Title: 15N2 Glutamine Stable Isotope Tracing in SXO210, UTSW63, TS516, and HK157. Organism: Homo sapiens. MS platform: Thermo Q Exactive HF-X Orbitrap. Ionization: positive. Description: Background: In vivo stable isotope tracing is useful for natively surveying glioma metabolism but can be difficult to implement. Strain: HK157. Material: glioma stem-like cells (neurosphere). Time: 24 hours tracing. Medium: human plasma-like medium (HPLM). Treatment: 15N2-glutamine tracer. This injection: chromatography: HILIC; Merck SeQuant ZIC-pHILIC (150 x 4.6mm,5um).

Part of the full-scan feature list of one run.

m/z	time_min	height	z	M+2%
260.087	8.96	6.9e4	-	-
348.034	8.96	6.3e4	-	-
416.944	8.96	4.3e4	-	-
160.096	8.96	3.8e4	-	-
228.232	8.96	3.7e4	-	-
311.133	8.96	2.8e4	-	-
150.026	8.96	2.6e4	-	-
205.083	8.98	1.5e5	-	-
380.987	8.98	9.4e4	-	-
139.052	8.98	8.9e4	-	-
631.065	8.98	8.2e4	-	-
186.075	8.98	7.8e4	-	-
398.973	8.98	7.7e4	-	-
394.963	8.98	7.4e4	-	-
632.063	8.98	6.7e4	-	-
96.044	8.98	6.5e4	-	-
608.087	8.98	5.5e4	-	-
396.961	8.98	4.5e4	-	-
561.050	8.98	4.0e4	-	-
376.992	9.00	2.9e5	1	44
204.086	9.00	2.0e5	-	-
138.054	9.00	1.6e5	-	-
136.061	9.00	1.2e5	-	-
392.966	9.00	1.1e5	-	-
653.047	9.00	9.0e4	1	-
610.080	9.00	7.8e4	-	-
74.060	9.00	7.7e4	-	-
187.072	9.00	7.5e4	-	-
609.083	9.00	7.2e4	-	-
103.086	9.00	7.2e4	-	-
426.989	9.00	6.6e4	-	-
304.993	9.00	6.5e4	-	-
414.947	9.00	6.4e4	-	-
92.070	9.00	5.5e4	-	-
669.021	9.00	5.5e4	-	-
630.068	9.00	5.4e4	-	-
290.144	9.00	4.0e4	-	-
383.216	9.00	3.4e4	-	-
425.925	9.00	3.0e4	-	-
230.942	9.02	7.8e4	-	-
427.986	9.02	5.4e4	-	-
228.195	9.02	4.0e4	-	-
91.054	9.04	1.6e5	-	-
214.968	9.04	1.2e5	-	-
122.057	9.04	6.6e4	-	-
122.107	9.04	6.6e4	-	-
647.039	9.04	5.0e4	-	-
252.924	9.04	4.6e4	-	-
321.128	9.04	3.7e4	-	-
652.050	9.04	3.1e4	-	-
190.071	9.04	3.0e4	-	-
107.085	9.04	2.8e4	-	-
73.076	9.04	2.8e4	-	-
306.025	9.04	2.6e4	-	-
387.970	9.06	1.8e5	-	-
409.951	9.06	1.4e5	-	-
393.978	9.06	1.2e5	1	-
170.128	9.06	1.1e5	-	-
85.041	9.06	4.1e4	-	-
415.960	9.06	4.0e4	-	-
250.024	9.06	2.9e4	-	-
447.908	9.06	2.6e4	-	-
373.097	9.06	2.6e4	-	-
349.017	9.08	1.5e5	-	-
351.012	9.08	6.7e4	-	-
431.934	9.08	5.5e4	-	-
223.945	9.08	3.6e4	-	-
303.902	9.08	2.1e4	-	-
207.972	9.09	3.4e4	-	-
452.879	9.09	2.6e4	-	-
370.998	9.11	4.4e4	-	-
421.172	9.11	4.2e4	-	-
136.061	9.15	1.3e5	-	-
632.024	9.15	3.3e4	-	-
331.068	9.15	2.5e4	-	-
127.050	9.15	2.4e4	-	-
382.976	9.17	1.2e5	-	-
428.035	9.17	9.8e4	-	-
174.039	9.17	4.8e4	-	-
430.029	9.17	3.6e4	-	-
232.139	9.17	3.5e4	-	-
291.129	9.19	2.5e5	1	-
140.010	9.19	2.0e5	-	-
331.053	9.19	1.6e5	-	-
358.929	9.19	9.5e4	-	-
398.950	9.19	8.4e4	-	-
602.983	9.19	7.7e4	-	-
429.031	9.19	4.2e4	-	-
464.968	9.19	3.8e4	-	-
345.085	9.19	3.5e4	-	-
613.053	9.19	3.5e4	-	-
300.990	9.19	3.3e4	-	-
109.101	9.19	3.1e4	-	-
164.091	9.19	2.9e4	-	-
494.105	9.19	2.9e4	-	-
424.947	9.19	2.7e4	-	-
120.966	9.19	2.4e4	-	-
654.008	9.19	2.3e4	-	-
132.084	9.19	2.3e4	-	-
185.041	9.21	2.5e5	-	-
342.955	9.21	2.3e5	-	-
85.028	9.21	1.9e5	-	-
97.028	9.21	1.5e5	-	-
326.981	9.21	1.5e5	-	-
565.028	9.21	1.4e5	1	-
543.046	9.21	1.4e5	-	-
176.961	9.21	1.1e5	-	-
293.096	9.21	8.6e4	-	-
587.010	9.21	7.2e4	-	-
581.001	9.21	7.1e4	-	-
224.842	9.21	5.8e4	-	-
376.969	9.21	5.3e4	-	-
116.010	9.21	4.4e4	-	-
145.049	9.21	4.1e4	-	-
127.039	9.21	3.6e4	-	-
365.206	9.21	3.2e4	-	-
486.950	9.21	3.0e4	-	-
402.964	9.21	2.9e4	-	-
198.943	9.21	2.9e4	-	-
163.059	9.21	2.8e4	-	-
264.090	9.21	2.8e4	-	-
450.016	9.21	2.7e4	-	-
328.160	9.21	2.4e4	-	-
285.068	9.23	2.6e5	1	-
336.947	9.23	1.4e5	-	-
360.995	9.23	1.4e5	-	-
301.042	9.23	1.2e5	-	-
136.061	9.23	1.1e5	-	-
87.055	9.23	4.6e4	-	-
386.991	9.23	4.4e4	-	-
202.957	9.23	4.2e4	-	-
90.074	9.23	3.8e4	-	-
484.114	9.23	2.6e4	-	-
624.993	9.23	2.4e4	-	-
480.942	9.23	2.2e4	-	-
445.134	9.23	2.2e4	-	-
414.924	9.23	2.1e4	-	-
112.050	9.25	1.8e5	-	-
91.054	9.25	1.7e5	-	-
180.086	9.25	6.2e4	-	-
502.924	9.25	2.9e4	-	-
504.960	9.25	2.3e4	-	-
150.026	9.27	2.8e4	-	-
195.122	9.27	2.7e4	-	-
179.987	9.27	2.2e4	-	-
386.962	9.27	2.2e4	-	-
424.958	9.27	2.2e4	-	-
326.998	9.29	4.7e4	-	-
518.898	9.29	3.8e4	-	-
437.132	9.29	3.1e4	-	-
353.113	9.29	3.0e4	-	-
342.972	9.29	2.4e4	-	-
131.117	9.29	2.2e4	-	-
349.006	9.31	1.3e5	-	-
305.016	9.31	1.2e5	-	-
352.116	9.31	1.2e5	-	-
242.641	9.31	1.2e5	2	-
370.988	9.31	3.6e4	-	-
374.098	9.31	3.4e4	-	-
408.944	9.31	2.3e4	-	-
136.061	9.33	1.4e5	-	-
180.903	9.33	5.3e4	-	-
236.898	9.33	3.7e4	-	-
484.275	9.33	3.3e4	-	-
279.685	9.33	2.5e4	-	-
321.912	9.33	2.1e4	-	-
157.108	9.33	2.1e4	-	-
432.085	9.35	2.3e4	-	-
151.096	9.35	2.2e4	-	-
165.050	9.37	1.1e5	-	-
142.948	9.37	9.3e4	-	-
158.921	9.37	6.3e4	-	-
105.042	9.37	5.4e4	-	-
174.895	9.37	2.5e4	-	-
138.029	9.39	3.6e4	-	-
202.107	9.39	3.4e4	-	-
195.122	9.39	3.2e4	-	-
196.877	9.39	2.9e4	-	-
138.066	9.39	2.4e4	-	-
427.093	9.41	2.0e5	-	-
263.086	9.41	1.9e5	-	-
91.054	9.41	1.6e5	-	-
204.051	9.41	7.3e4	-	-
312.981	9.41	4.1e4	-	-
323.024	9.41	2.4e4	-	-
290.145	9.41	2.2e4	-	-
275.025	9.43	2.2e5	1	-
290.999	9.43	1.8e5	1	-
449.075	9.43	7.3e4	-	-
187.024	9.43	5.3e4	-	-
465.049	9.43	3.5e4	-	-
471.057	9.43	3.3e4	-	-
297.007	9.43	3.0e4	-	-
178.035	9.43	2.3e4	-	-
328.955	9.43	2.1e4	-	-
251.991	9.45	7.8e4	-	-
224.843	9.45	4.6e4	-	-
428.090	9.45	3.2e4	-	-
303.902	9.45	3.1e4	-	-
236.017	9.47	8.3e4	-	-
